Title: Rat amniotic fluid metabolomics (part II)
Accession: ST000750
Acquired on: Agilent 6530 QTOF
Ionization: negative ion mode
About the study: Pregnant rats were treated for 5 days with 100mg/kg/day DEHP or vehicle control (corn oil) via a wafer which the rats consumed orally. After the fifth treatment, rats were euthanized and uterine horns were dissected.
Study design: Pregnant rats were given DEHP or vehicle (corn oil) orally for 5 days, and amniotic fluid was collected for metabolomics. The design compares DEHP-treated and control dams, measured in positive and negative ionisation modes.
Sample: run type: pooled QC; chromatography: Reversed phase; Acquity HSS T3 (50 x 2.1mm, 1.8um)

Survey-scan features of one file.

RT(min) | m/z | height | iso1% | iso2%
21.19 | 285.207 | 1.2e4 | 21 | -
21.24 | 317.212 | 2.8e4 | 22 | 3
21.32 | 512.295 | 3.2e4 | 28 | -
21.36 | 271.228 | 2.3e4 | 20 | 3
21.39 | 265.148 | 1.2e4 | 17 | -
21.44 | 317.212 | 2.8e4 | 23 | -
21.44 | 343.192 | 1.5e4 | 22 | -
21.45 | 293.212 | 2.4e4 | 17 | -
21.50 | 295.228 | 1.1e6 | 19 | 3
21.50 | 331.205 | 9.1e4 | 20 | 36
21.50 | 363.215 | 4.3e4 | 22 | 4
21.50 | 613.444 | 2.5e4 | 42 | 8
21.50 | 353.186 | 1.9e4 | 18 | 36
21.50 | 395.154 | 1.3e4 | 33 | 15
21.50 | 425.186 | 1.2e4 | 29 | -
21.55 | 507.225 | 1.3e4 | 30 | 9
21.56 | 512.300 | 2.2e5 | 25 | 5
21.56 | 447.275 | 3.0e4 | 28 | -
21.56 | 502.271 | 2.6e4 | 27 | 37
21.57 | 580.287 | 1.3e4 | 33 | 10
21.60 | 317.212 | 1.4e4 | 22 | -
21.60 | 271.228 | 1.4e4 | 18 | -
21.60 | 586.315 | 1.2e4 | 35 | 9
21.62 | 437.291 | 8.2e4 | 28 | 6
21.63 | 311.223 | 1.2e5 | 19 | 4
21.65 | 538.315 | 3.1e4 | 27 | -
21.70 | 463.307 | 1.5e4 | 34 | 14
21.72 | 391.286 | 1.1e5 | 26 | 5
21.72 | 343.228 | 7.1e4 | 24 | -
21.72 | 427.263 | 1.3e4 | 29 | 37
21.74 | 562.316 | 4.6e4 | 32 | 8
21.75 | 431.317 | 1.5e4 | 30 | -
21.75 | 453.322 | 2.0e4 | 29 | -
21.76 | 586.316 | 7.5e4 | 31 | 6
21.76 | 378.244 | 2.4e4 | - | -
21.76 | 199.170 | 1.7e4 | 13 | -
21.78 | 449.255 | 1.0e5 | 26 | 6
21.79 | 297.153 | 3.0e4 | 19 | -
21.79 | 498.264 | 1.4e4 | - | -
21.81 | 297.243 | 4.3e4 | 19 | -
21.83 | 528.288 | 3.2e4 | 24 | 40
21.84 | 538.317 | 2.3e5 | 27 | 6
21.84 | 264.160 | 1.4e4 | - | -
21.84 | 606.303 | 1.4e4 | 31 | 10
21.86 | 812.546 | 2.3e4 | 50 | 27
21.87 | 319.229 | 5.7e5 | 21 | -
21.87 | 321.243 | 9.5e4 | 20 | 3
21.87 | 355.205 | 5.4e4 | 24 | -
21.87 | 387.216 | 2.6e4 | 25 | -
21.87 | 357.210 | 2.4e4 | 24 | 18
21.87 | 301.218 | 1.2e4 | 20 | -
21.88 | 453.322 | 2.7e4 | 29 | 8
21.89 | 475.306 | 1.9e4 | 31 | -
21.89 | 429.301 | 1.8e4 | 30 | -
21.90 | 345.244 | 5.6e4 | 25 | 5
21.93 | 481.354 | 1.2e4 | 31 | -
21.95 | 564.333 | 4.8e5 | 28 | 6
21.95 | 554.303 | 5.3e4 | 27 | 33
21.95 | 632.319 | 2.1e4 | 33 | -
21.97 | 588.333 | 1.7e5 | 31 | 7
21.97 | 526.316 | 8.6e4 | 26 | 9
21.97 | 476.279 | 5.9e4 | - | -
21.97 | 578.303 | 1.8e4 | 32 | 36
21.97 | 317.213 | 1.6e4 | 24 | -
21.98 | 612.331 | 2.2e4 | 35 | 9
22.00 | 500.280 | 9.4e4 | 27 | 5
22.00 | 524.281 | 2.7e4 | 35 | -
22.00 | 343.229 | 1.2e4 | 24 | -
22.00 | 524.279 | 3.0e4 | 31 | -
22.01 | 144.923 | 2.1e4 | - | -
22.02 | 100.934 | 5.9e4 | 12 | -
22.03 | 130.944 | 7.7e4 | 13 | 4
22.03 | 116.928 | 2.5e4 | - | -
22.03 | 313.239 | 1.8e4 | 21 | 6
22.04 | 297.243 | 2.7e4 | 22 | -
22.05 | 225.186 | 3.0e4 | 16 | -
22.05 | 363.254 | 1.6e4 | 25 | -
22.06 | 554.303 | 6.7e4 | 31 | 35
22.06 | 632.319 | 2.4e4 | 31 | 9
22.06 | 650.277 | 1.3e4 | 45 | 15
22.07 | 564.332 | 9.2e5 | 29 | 6
22.09 | 588.332 | 2.4e5 | 32 | 7
22.10 | 476.280 | 2.8e5 | 26 | 5
22.10 | 612.331 | 3.1e4 | 35 | -
22.10 | 578.303 | 1.4e4 | 33 | 37
22.10 | 500.279 | 2.5e5 | 26 | 5
22.10 | 995.611 | 1.9e4 | 59 | 18
22.10 | 249.186 | 1.4e4 | 19 | -
22.11 | 524.279 | 9.9e4 | 30 | -
22.11 | 295.227 | 1.3e4 | 21 | -
22.13 | 540.332 | 6.9e5 | 27 | 5
22.13 | 225.186 | 1.4e4 | 16 | -
22.14 | 530.303 | 5.6e4 | 26 | 36
22.14 | 608.318 | 1.9e4 | 31 | 9
22.14 | 626.277 | 1.2e4 | 43 | 18
22.15 | 452.279 | 2.4e4 | - | -
22.15 | 299.259 | 5.5e4 | 18 | 3
22.15 | 552.331 | 1.4e4 | 31 | -
22.16 | 347.259 | 1.4e4 | 24 | -
22.18 | 590.347 | 3.5e4 | 33 | 7
